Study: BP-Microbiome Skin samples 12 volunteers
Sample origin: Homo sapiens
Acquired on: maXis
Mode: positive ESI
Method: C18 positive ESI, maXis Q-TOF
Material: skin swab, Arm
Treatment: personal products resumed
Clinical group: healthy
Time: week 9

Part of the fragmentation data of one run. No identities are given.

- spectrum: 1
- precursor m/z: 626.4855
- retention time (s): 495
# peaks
107.0760[145]
133.0883[129]
147.1226[131]
155.1253[104]
213.2249[154]
233.1487[133]
236.1909[174]
240.1700[135]
243.2389[151]
254.8233[100]
263.1440[113]
275.2569[119]
299.2884[106]
379.2610[119]
385.8084[108]
528.0851[102]
547.3622[113]
591.4311[113]
609.4794[149]
610.4900[221]
611.5168[115]
626.4832[999]

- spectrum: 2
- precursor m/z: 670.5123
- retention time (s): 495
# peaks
87.0424[471]
89.0569[422]
141.1587[439]
145.1245[439]
177.1105[520]
178.8994[577]
215.1084[414]
221.1386[414]
266.1969[439]
273.1830[398]
285.2871[617]
289.2021[398]
302.2084[439]
343.3193[455]
368.2506[471]
387.2389[455]
427.3867[634]
432.9693[422]
588.3315[585]
667.5878[414]
668.4890[414]
670.5146[999]

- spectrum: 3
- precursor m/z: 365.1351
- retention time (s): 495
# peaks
96.9203[370]
133.1004[488]
158.9641[268]
160.9705[425]
184.8833[197]
205.1957[307]
220.8904[362]
226.9527[338]
228.0651[401]
243.0901[260]
243.8625[330]
255.2074[401]
273.2520[417]
306.9056[291]
347.2681[212]
363.2930[260]
365.1378[999]

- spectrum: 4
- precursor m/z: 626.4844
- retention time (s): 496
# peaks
83.0861[541]
99.1128[436]
133.0862[436]
167.1088[421]
177.1145[443]
209.1155[360]
210.1142[390]
292.9838[413]
313.2591[376]
313.3611[533]
321.2220[436]
381.2458[413]
401.7804[421]
421.9466[360]
449.4371[436]
454.3306[436]
513.7122[398]
569.3685[526]
581.4662[421]
610.4598[466]
623.9279[466]
626.4796[999]

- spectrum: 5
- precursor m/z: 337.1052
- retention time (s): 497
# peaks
107.0678[321]
125.0544[185]
135.9595[37]
162.9210[247]
188.9108[333]
223.0851[407]
242.8423[222]
268.1823[265]
335.3402[222]
337.1049[999]

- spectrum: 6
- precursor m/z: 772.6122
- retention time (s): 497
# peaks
86.1046[243]
111.1206[238]
117.0999[259]
125.1322[305]
169.1927[497]
177.1092[310]
220.1583[295]
259.8651[243]
269.1338[342]
295.8798[378]
312.2923[285]
330.2487[259]
337.1044[368]
373.3303[248]
388.2802[280]
407.3301[243]
475.3823[342]
555.7847[259]
592.1856[285]
730.0016[233]
770.5836[280]
772.6070[999]

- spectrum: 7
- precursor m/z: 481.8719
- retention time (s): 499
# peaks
81.0332[319]
99.1128[310]
115.1281[242]
117.0902[233]
153.1263[269]
166.1286[237]
173.1528[999]
179.0989[237]
183.2141[274]
213.1420[237]
231.1931[479]
243.1738[351]
250.2031[237]
262.2000[255]
291.2151[301]
291.7635[265]
329.2307[242]
364.3092[260]
388.2802[255]
393.1999[237]
464.2784[246]
467.3633[237]

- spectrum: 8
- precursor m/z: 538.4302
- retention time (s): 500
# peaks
87.0776[245]
89.0611[270]
133.0833[232]
135.1078[287]
164.1081[303]
177.1104[316]
181.0784[278]
186.9406[236]
201.1410[228]
205.1502[228]
223.1534[223]
239.1422[308]
283.1758[291]
308.7228[299]
310.8711[236]
421.6608[253]
493.4109[329]
530.3856[240]
531.3474[278]
536.4091[303]
536.8973[299]
538.4269[999]

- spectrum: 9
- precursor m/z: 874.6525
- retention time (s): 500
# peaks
89.0663[236]
95.0856[149]
117.0956[178]
140.0673[149]
143.1068[160]
169.2046[163]
199.1303[213]
215.1346[140]
232.1723[172]
259.1861[175]
263.2578[154]
269.8876[178]
311.2911[999]
311.3331[151]
311.3454[204]
312.3001[312]
446.2651[189]
604.8056[151]
685.1500[195]
709.8773[157]
825.3919[146]
874.6461[300]

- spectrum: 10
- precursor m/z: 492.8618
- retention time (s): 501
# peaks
81.0286[195]
115.0762[199]
115.1118[999]
117.0917[599]
131.1126[224]
173.1514[964]
175.1340[325]
175.1648[240]
185.1328[567]
214.1535[441]
231.1938[328]
233.1762[255]
273.1863[214]
293.1369[195]
299.2902[186]
314.1992[186]
317.1979[199]
417.3043[211]
424.3204[372]
431.2668[199]
477.2478[183]
482.3750[199]

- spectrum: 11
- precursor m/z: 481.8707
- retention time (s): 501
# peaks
115.1141[405]
117.0915[359]
123.9387[359]
135.1055[307]
145.1209[327]
173.1547[366]
175.1318[999]
193.1254[333]
193.1447[353]
195.1057[340]
214.1531[366]
231.1973[666]
249.2061[411]
287.1099[366]
289.2798[470]
291.2103[379]
322.8701[307]
339.1697[359]
349.2566[353]
395.8414[333]
407.3301[366]
463.4135[333]

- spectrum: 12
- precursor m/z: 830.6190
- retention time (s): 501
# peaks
117.0890[178]
127.0698[165]
140.0673[206]
163.1138[216]
177.1118[225]
184.8951[165]
189.0967[295]
271.1660[178]
271.2741[168]
284.8508[171]
311.2941[999]
312.3000[400]
321.6924[165]
355.3309[181]
402.8290[193]
431.1636[263]
525.2293[187]
540.3620[168]
760.0549[178]
826.5688[190]
828.6459[181]
830.6158[374]

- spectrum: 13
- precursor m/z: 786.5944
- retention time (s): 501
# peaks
90.9781[158]
95.1011[161]
100.1386[172]
133.0857[399]
257.2408[149]
289.0601[190]
306.9196[181]
311.2947[999]
312.2950[303]
348.2617[161]
355.3159[184]
365.9007[214]
373.3264[199]
493.1599[178]
576.9069[190]
593.4634[170]
606.6550[155]
727.7743[164]
782.0737[155]
782.2349[238]
783.6311[166]
786.5947[645]

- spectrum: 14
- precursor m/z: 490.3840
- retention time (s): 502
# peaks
95.0546[399]
107.0883[347]
115.1107[828]
117.0930[606]
118.0965[295]
135.0293[305]
169.1968[414]
173.1532[725]
175.1305[310]
184.8860[326]
185.1319[310]
186.1260[285]
214.1513[321]
217.1424[300]
269.7294[305]
289.2383[285]
298.7455[321]
344.8422[285]
423.3154[999]
449.3802[357]
482.3816[321]
484.3518[331]

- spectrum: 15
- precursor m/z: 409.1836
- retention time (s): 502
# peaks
81.0690[195]
107.9644[205]
116.0508[232]
125.1411[316]
128.1432[205]
149.1355[218]
172.1167[999]
199.1443[283]
204.0854[167]
205.0903[195]
225.8669[158]
363.3043[214]
367.3623[209]
371.1555[246]
375.2493[93]
391.2943[153]
391.8018[205]

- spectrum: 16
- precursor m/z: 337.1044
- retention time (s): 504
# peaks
111.0766[112]
165.1257[488]
167.0394[312]
190.9052[416]
200.9522[360]
218.1601[431]
220.1760[272]
240.9161[352]
276.2373[296]
335.1291[312]
335.3074[296]
337.1027[999]

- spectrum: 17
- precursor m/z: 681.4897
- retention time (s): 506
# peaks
89.0587[722]
101.0589[394]
102.0614[496]
111.1184[496]
117.0956[430]
117.1106[452]
118.0958[525]
124.0825[496]
130.0971[503]
133.0850[999]
215.1275[401]
243.1520[700]
265.1956[460]
273.1927[926]
323.9210[481]
374.2332[423]
395.2324[445]
650.9838[452]
672.9504[423]
672.9916[532]
679.4681[671]
681.4907[955]

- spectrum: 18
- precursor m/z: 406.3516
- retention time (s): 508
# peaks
116.0566[487]
120.0632[503]
161.0813[398]
172.1190[544]
179.0854[690]
179.1093[366]
180.1190[520]
183.0038[317]
196.1258[349]
205.1100[503]
207.0133[390]
249.0331[341]
323.2377[341]
339.2242[284]
361.1926[341]
361.3293[422]
363.3114[503]
388.7968[227]
389.3205[999]
390.2014[244]
391.3331[138]
406.3511[398]

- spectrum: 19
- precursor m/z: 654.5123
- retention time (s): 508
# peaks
101.0596[337]
133.0865[493]
177.1088[350]
257.2404[324]
279.8865[324]
282.2428[311]
283.2589[370]
311.2882[765]
312.2075[545]
322.2341[311]
330.7758[350]
367.1866[363]
377.8526[435]
391.8091[396]
407.2894[305]
434.8197[350]
495.2584[350]
513.3465[324]
643.4225[389]
651.7847[409]
652.6173[318]
654.5215[999]

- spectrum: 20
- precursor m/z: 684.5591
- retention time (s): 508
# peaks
133.0842[381]
173.1158[354]
199.1232[493]
221.1147[354]
227.1246[687]
234.1450[361]
299.2570[368]
329.2951[389]
335.2669[375]
347.1713[402]
377.2171[368]
387.7940[493]
455.3517[430]
485.2844[354]
493.3800[395]
549.8106[368]
661.5041[389]
674.4719[375]
679.5149[479]
681.4848[375]
682.0086[375]
684.5527[999]

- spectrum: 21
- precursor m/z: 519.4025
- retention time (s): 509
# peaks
99.1146[496]
103.0760[444]
111.1183[511]
115.1123[903]
116.1166[451]
173.1535[814]
174.1438[555]
184.9858[474]
185.1318[821]
213.2346[459]
214.1587[999]
228.1999[525]
229.1499[466]
243.1862[511]
243.2820[466]
261.2091[466]
269.7142[474]
335.2596[562]
365.2943[459]
397.0402[466]
449.3859[518]
513.3600[888]

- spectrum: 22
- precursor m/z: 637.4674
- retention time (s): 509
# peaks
87.0441[323]
131.1079[328]
132.9833[354]
133.0860[593]
141.0924[416]
177.1077[333]
232.1296[375]
244.1603[323]
284.2703[328]
327.7602[401]
329.2437[656]
330.2532[385]
363.7890[317]
366.1284[375]
378.2160[333]
380.2716[323]
384.3124[323]
580.1575[328]
620.9661[364]
629.4496[557]
635.4719[520]
637.4648[999]

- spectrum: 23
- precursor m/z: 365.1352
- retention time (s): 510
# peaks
90.9749[413]
158.9564[220]
184.8912[386]
226.0459[351]
226.9494[241]
248.1305[303]
261.7620[462]
279.1155[386]
282.8075[179]
284.8202[344]
285.0518[427]
295.0865[441]
309.1451[234]
331.1917[269]
346.0241[344]
347.3158[393]
359.2270[276]
363.1826[234]
365.1358[999]

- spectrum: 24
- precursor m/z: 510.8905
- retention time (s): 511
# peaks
85.1058[512]
101.0956[487]
107.0718[546]
109.0639[512]
115.0737[495]
115.1110[999]
117.0921[949]
133.9940[479]
153.1557[546]
166.9674[562]
173.1503[823]
175.1412[453]
185.1319[445]
191.1303[907]
231.2042[638]
233.1688[856]
251.1995[512]
272.7000[453]
289.2526[562]
371.2626[705]
467.3603[453]
493.4422[453]

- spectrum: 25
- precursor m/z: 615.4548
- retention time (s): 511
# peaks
102.0734[619]
133.0874[571]
134.0929[387]
143.1114[469]
163.1036[394]
169.1941[428]
177.1082[679]
317.2331[408]
322.2380[449]
327.3000[421]
372.3704[394]
384.3492[462]
388.8050[482]
417.2634[401]
433.3160[537]
515.3441[401]
605.9423[503]
606.9443[584]
607.4463[442]
609.4143[550]
613.4727[462]
615.4504[999]

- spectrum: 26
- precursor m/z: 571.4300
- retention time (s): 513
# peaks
89.0587[999]
127.1437[198]
133.0839[254]
141.1616[361]
146.0875[217]
155.1004[189]
173.1212[195]
177.1150[226]
218.1247[232]
229.1952[220]
254.1477[245]
270.2370[198]
271.2052[192]
288.6951[182]
301.2655[189]
321.2040[192]
428.7603[189]
434.7538[185]
546.3765[198]
562.9094[506]
563.4326[239]
563.9216[185]

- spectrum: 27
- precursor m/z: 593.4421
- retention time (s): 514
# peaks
87.0813[655]
129.0945[393]
131.1103[469]
133.0842[951]
155.1046[523]
171.0142[407]
191.1292[413]
221.1385[620]
242.1920[434]
251.1712[462]
295.6779[441]
356.3095[703]
366.2695[510]
385.1877[469]
397.3914[393]
401.3141[510]
414.8347[510]
451.2551[544]
584.9368[999]
585.9468[896]
588.4159[448]
593.4446[661]

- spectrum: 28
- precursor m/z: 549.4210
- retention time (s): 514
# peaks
95.0875[428]
111.1184[428]
124.0847[564]
133.0883[869]
177.1118[999]
221.1465[661]
226.2344[480]
235.1593[389]
236.1908[441]
243.1737[396]
268.2408[409]
336.2544[493]
348.7736[474]
353.7138[500]
414.7496[454]
417.2350[597]
503.6822[578]
507.2980[389]
527.9935[506]
537.0167[448]
540.8991[993]
542.3892[506]

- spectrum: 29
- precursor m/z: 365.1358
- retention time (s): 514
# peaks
82.9447[540]
90.9741[378]
137.0696[513]
140.9863[450]
158.9565[459]
159.9632[450]
177.9700[522]
252.8785[297]
284.3040[297]
284.7869[387]
298.8551[450]
347.2754[504]
348.1873[252]
348.3209[324]
363.3156[351]
365.1355[999]

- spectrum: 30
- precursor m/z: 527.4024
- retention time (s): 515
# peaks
91.0735[666]
117.0998[437]
133.0869[999]
242.1826[437]
243.1488[437]
252.8689[451]
296.1906[458]
301.2421[493]
355.7917[465]
358.7639[437]
380.2835[486]
392.7562[611]
433.3041[444]
518.8849[770]
519.8920[541]
520.4033[486]
521.3737[603]
524.3588[555]
524.4201[548]
524.8697[590]
525.8806[867]
527.3979[472]

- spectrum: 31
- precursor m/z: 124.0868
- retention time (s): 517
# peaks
123.0904[198]
124.0382[256]
124.0874[999]

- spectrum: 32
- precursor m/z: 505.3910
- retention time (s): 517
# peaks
89.0592[698]
102.0654[559]
133.0867[999]
143.1043[385]
166.0875[409]
167.0470[445]
179.1786[361]
200.1300[433]
210.1227[409]
253.2895[361]
355.2295[403]
361.7333[367]
362.2174[475]
362.7397[355]
370.7344[704]
481.2599[415]
485.4074[403]
487.8280[379]
496.8717[397]
500.3594[523]
502.3579[391]
502.8705[367]

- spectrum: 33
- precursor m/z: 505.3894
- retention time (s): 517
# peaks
83.0842[399]
89.0582[872]
103.0801[367]
107.0841[356]
133.0868[999]
188.1025[914]
201.1155[361]
221.1460[377]
265.1696[494]
285.2231[441]
287.1771[372]
309.1940[797]
314.2518[436]
314.2906[383]
362.2289[622]
363.7286[340]
489.4319[404]
496.8780[638]
498.3914[404]
499.3498[547]
499.8851[606]
505.3944[462]

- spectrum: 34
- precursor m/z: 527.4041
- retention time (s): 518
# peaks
102.0694[455]
111.1219[552]
127.1070[455]
133.0843[999]
135.0961[425]
164.1028[470]
177.1125[917]
221.1399[440]
287.1838[455]
293.2524[432]
295.6983[470]
317.6935[403]
323.7313[455]
362.2591[537]
370.7418[425]
384.2323[403]
384.7313[425]
385.3944[395]
459.7786[611]
513.4189[440]
525.3594[768]
525.8695[418]

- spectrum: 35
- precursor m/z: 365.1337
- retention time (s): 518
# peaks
89.0568[412]
103.8849[482]
129.0561[561]
137.0673[570]
149.0117[403]
179.0881[552]
184.8909[526]
218.9122[447]
227.9599[394]
250.8593[263]
252.8689[350]
254.8675[430]
277.1365[464]
319.2864[368]
320.8762[359]
321.8776[333]
324.1571[333]
365.1339[999]

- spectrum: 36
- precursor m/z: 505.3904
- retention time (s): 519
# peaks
87.0775[500]
89.0568[448]
133.0865[448]
168.1046[637]
175.1199[655]
177.1152[448]
204.9137[508]
210.1169[448]
221.1355[594]
232.1207[456]
243.1592[542]
265.1695[508]
276.2734[465]
350.8370[560]
353.2091[474]
362.2280[612]
363.2283[663]
373.2050[999]
437.3356[422]
485.4117[431]
496.8746[534]
497.3693[551]

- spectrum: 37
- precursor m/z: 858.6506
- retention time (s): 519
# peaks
90.9749[122]
103.0780[158]
157.1222[144]
165.0949[135]
177.1143[144]
227.1998[999]
228.2048[120]
228.2661[144]
263.1792[149]
293.2456[127]
349.2191[162]
358.7413[124]
457.2458[118]
465.3725[138]
481.3296[146]
539.3916[158]
655.6378[129]
763.0275[162]
855.2518[127]
856.5022[131]
856.6959[118]
858.6600[415]

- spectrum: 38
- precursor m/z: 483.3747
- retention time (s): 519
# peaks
89.0606[360]
90.9787[563]
103.0760[383]
105.0715[398]
107.0677[413]
121.0979[376]
133.0820[939]
143.1090[548]
159.1169[443]
177.1132[428]
183.2138[353]
209.1498[443]
210.1140[999]
211.1786[421]
300.8102[346]
325.2424[376]
340.2148[496]
349.2248[481]
350.8705[390]
353.2241[376]
475.3601[406]
483.3717[706]

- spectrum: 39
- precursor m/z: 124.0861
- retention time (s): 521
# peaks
123.0935[379]
123.9629[252]
124.0404[209]
124.0913[999]

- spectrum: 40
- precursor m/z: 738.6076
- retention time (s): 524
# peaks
89.0737[405]
145.1217[943]
147.1032[391]
147.1274[782]
177.1106[370]
181.1478[405]
184.8859[391]
236.1511[384]
252.1961[377]
289.2346[999]
291.2237[454]
328.7438[370]
416.2368[370]
553.3641[552]
555.7001[426]
569.0742[454]
649.6454[482]
649.6810[454]
651.0345[377]
676.1411[412]
722.5892[524]
722.6989[370]

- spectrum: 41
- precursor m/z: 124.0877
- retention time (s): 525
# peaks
123.0418[142]
123.0947[195]
123.9596[159]
124.0427[149]
124.0871[999]

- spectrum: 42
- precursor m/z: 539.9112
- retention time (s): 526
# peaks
97.0612[259]
99.0811[255]
101.0998[274]
108.9040[248]
115.0736[244]
115.1110[759]
117.0913[644]
133.0826[255]
159.1385[329]
173.1520[999]
174.1469[248]
185.1329[426]
191.1687[266]
227.8667[266]
231.1957[403]
233.1750[344]
261.2027[511]
269.7139[248]
301.2376[248]
307.2536[252]
387.2832[285]
429.2910[244]

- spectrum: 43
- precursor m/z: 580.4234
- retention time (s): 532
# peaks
89.0623[601]
90.9768[628]
99.0810[672]
115.1106[973]
118.1000[610]
147.0984[902]
159.1344[928]
173.1526[742]
174.1513[937]
175.1313[681]
177.1486[769]
184.8920[928]
221.1531[637]
233.1805[716]
243.1729[637]
269.7174[566]
272.2056[804]
285.3505[575]
319.3253[804]
569.4246[999]
570.4402[610]
571.9102[734]

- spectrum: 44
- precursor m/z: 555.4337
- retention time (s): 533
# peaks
97.0996[495]
127.1435[453]
133.0862[798]
138.9096[520]
149.1329[571]
169.2120[705]
181.0861[453]
184.8891[999]
191.1246[470]
194.1181[479]
205.1413[529]
216.9237[571]
284.2065[470]
300.2309[680]
311.2913[537]
361.2152[470]
453.9655[520]
509.7539[546]
535.7913[529]
537.4642[596]
553.3811[697]
553.8966[806]

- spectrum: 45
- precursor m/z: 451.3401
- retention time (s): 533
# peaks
80.9472[311]
96.9907[328]
154.9196[228]
174.1478[355]
184.8898[261]
226.9553[289]
240.9064[294]
244.8471[266]
250.9535[444]
257.2020[266]
267.1476[216]
285.8140[233]
291.9498[222]
297.0909[244]
317.9023[244]
358.7673[278]
381.2257[289]
383.2778[244]
405.3618[261]
413.2551[389]
435.3718[255]
451.3383[999]

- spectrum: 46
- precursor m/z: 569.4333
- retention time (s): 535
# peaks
99.0810[926]
101.0956[415]
107.0861[370]
115.1120[988]
117.0858[522]
117.1010[550]
173.1548[573]
174.1469[404]
175.1323[741]
214.1558[354]
225.1353[365]
229.1047[348]
232.1820[337]
232.2020[999]
233.1636[393]
243.1739[618]
262.8567[393]
289.2253[331]
294.2403[387]
298.2434[393]
299.2891[365]
425.3144[399]

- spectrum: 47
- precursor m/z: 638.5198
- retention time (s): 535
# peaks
133.0865[213]
171.1325[175]
195.0249[182]
211.0919[185]
223.9110[209]
226.1206[182]
227.2013[882]
228.2017[340]
233.1757[185]
276.8716[203]
285.2968[213]
303.1937[268]
305.2012[220]
313.9240[240]
351.2502[206]
385.2225[189]
413.3780[189]
432.9853[254]
475.2819[209]
598.0624[199]
636.4276[230]
638.5229[999]

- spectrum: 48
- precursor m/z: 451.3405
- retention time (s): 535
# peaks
99.0731[313]
133.0842[663]
136.1216[420]
149.1354[351]
194.9888[305]
200.8730[297]
240.9035[359]
252.0475[359]
252.8403[313]
257.2245[359]
267.0892[366]
282.8242[343]
285.0618[259]
285.2364[473]
314.8333[359]
318.8992[259]
322.7804[450]
344.7717[328]
405.3500[259]
407.3376[305]
449.2848[359]
451.3443[999]

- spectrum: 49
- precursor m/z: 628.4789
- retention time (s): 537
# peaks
99.0771[694]
113.1329[999]
131.1092[715]
133.0851[978]
147.0984[694]
149.1403[631]
161.1208[641]
175.1331[620]
206.1335[894]
292.2287[599]
297.1975[599]
307.2469[725]
315.2288[662]
315.2798[620]
345.7434[715]
355.8009[673]
369.9500[694]
385.1721[704]
583.4377[673]
619.9849[820]
624.1212[704]
626.4858[873]

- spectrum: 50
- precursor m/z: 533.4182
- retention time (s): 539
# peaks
103.0755[999]
111.1205[480]
132.1160[458]
158.9622[953]
226.9526[404]
231.8179[488]
236.0288[397]
272.2734[450]
298.8619[572]
311.2460[420]
329.1872[412]
336.7976[458]
349.8398[412]
352.7946[412]
370.8949[412]
381.9989[435]
391.3452[450]
445.8659[579]
464.9893[420]
524.8873[412]
531.6907[503]
533.4110[427]

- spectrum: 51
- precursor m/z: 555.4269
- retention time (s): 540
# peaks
90.9786[248]
127.1451[235]
193.0808[218]
204.0663[248]
205.1497[256]
223.1486[273]
257.2115[329]
272.3157[222]
285.2361[243]
303.8376[239]
314.2549[248]
339.2898[243]
344.7751[248]
349.8728[248]
351.7718[260]
374.2288[282]
388.8553[239]
420.8626[295]
520.3965[273]
541.0403[248]
549.8987[222]
555.4238[999]

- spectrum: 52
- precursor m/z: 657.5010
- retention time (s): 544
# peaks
99.0850[324]
105.0675[297]
169.1923[502]
184.8858[287]
213.2202[370]
241.2554[287]
248.1807[360]
292.2116[310]
329.2809[301]
359.2385[297]
361.8581[292]
366.2769[274]
373.2723[287]
418.2059[301]
465.8470[269]
473.3729[310]
552.3870[292]
651.4604[306]
654.8135[269]
655.4509[452]
655.5513[315]
657.4964[999]

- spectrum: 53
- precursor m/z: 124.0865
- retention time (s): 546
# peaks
88.9911[40]
103.9983[156]
105.9597[165]
124.0886[999]

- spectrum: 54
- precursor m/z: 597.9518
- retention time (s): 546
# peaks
101.0965[344]
115.1105[352]
117.0907[349]
135.0983[297]
149.1280[173]
173.1532[999]
175.1410[196]
177.1115[199]
189.1483[188]
192.1648[211]
226.9523[257]
227.0002[162]
241.1935[193]
243.1858[292]
249.2119[173]
295.9442[237]
307.2465[182]
309.2324[222]
348.8846[191]
356.7803[205]
362.9298[208]
482.3659[173]

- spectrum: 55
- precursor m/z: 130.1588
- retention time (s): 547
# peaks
99.5108[253]
130.1597[999]

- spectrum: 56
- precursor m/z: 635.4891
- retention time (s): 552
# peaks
89.0607[568]
111.1311[508]
147.0816[508]
158.9652[525]
205.1417[465]
213.2146[465]
226.9512[879]
233.1730[551]
249.2061[517]
315.2926[551]
329.2200[594]
346.7831[491]
362.9433[698]
396.3757[560]
402.7573[542]
414.3857[723]
421.8282[568]
459.3018[620]
565.7882[568]
627.9765[482]
629.9757[594]
635.4813[999]

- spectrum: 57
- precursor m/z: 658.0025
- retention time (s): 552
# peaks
99.0158[656]
117.0950[754]
131.1058[715]
133.0884[539]
133.1103[774]
197.2277[607]
205.1491[734]
218.9948[637]
233.1791[627]
285.2751[647]
309.8906[931]
322.2026[549]
384.8135[627]
462.8361[568]
542.9021[558]
561.7479[598]
621.3853[598]
638.5417[549]
648.9705[558]
649.4838[578]
655.1957[549]
657.9991[999]

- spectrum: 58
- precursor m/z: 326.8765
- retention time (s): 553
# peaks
80.9509[293]
90.9781[999]
107.9685[271]
108.9872[198]
128.0284[169]
142.9475[406]
151.0766[299]
158.9659[367]
159.0092[102]
159.2098[107]
190.9024[277]
230.1985[198]
238.8778[423]
249.9126[107]
251.9121[277]
283.8351[192]
325.2390[186]

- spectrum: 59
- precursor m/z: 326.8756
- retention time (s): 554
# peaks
90.9768[999]
129.1577[246]
153.0720[589]
158.9676[634]
190.8940[283]
200.8562[365]
200.9576[194]
210.8870[276]
232.9057[388]
251.8931[89]
260.9940[224]
261.8958[485]
279.9167[380]
303.8761[320]
325.1564[268]
325.2711[246]

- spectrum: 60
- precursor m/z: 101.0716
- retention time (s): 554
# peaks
89.0081[147]
101.0706[999]

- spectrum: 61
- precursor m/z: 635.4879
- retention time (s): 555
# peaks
86.1064[418]
87.0850[389]
113.1336[395]
115.0780[395]
115.1130[656]
117.0951[743]
135.1031[441]
162.1201[453]
173.1551[401]
173.1814[621]
186.1233[494]
188.1356[529]
219.1683[476]
231.1906[575]
244.8350[430]
261.1644[418]
269.7189[621]
297.7530[482]
329.3027[436]
430.9200[407]
629.9454[563]
635.4893[999]

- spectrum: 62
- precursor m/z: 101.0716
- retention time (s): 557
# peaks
100.5129[290]
101.0721[999]

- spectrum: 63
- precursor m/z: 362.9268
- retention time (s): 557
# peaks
90.9780[390]
113.1287[383]
127.1460[346]
133.0867[683]
158.9676[917]
190.9052[406]
226.9469[999]
226.9737[128]
245.8534[150]
293.8658[308]
296.8757[255]
297.0024[240]
303.0211[346]
320.2857[270]
345.2965[248]
345.8398[218]
361.1441[165]
361.1857[135]
361.3595[293]
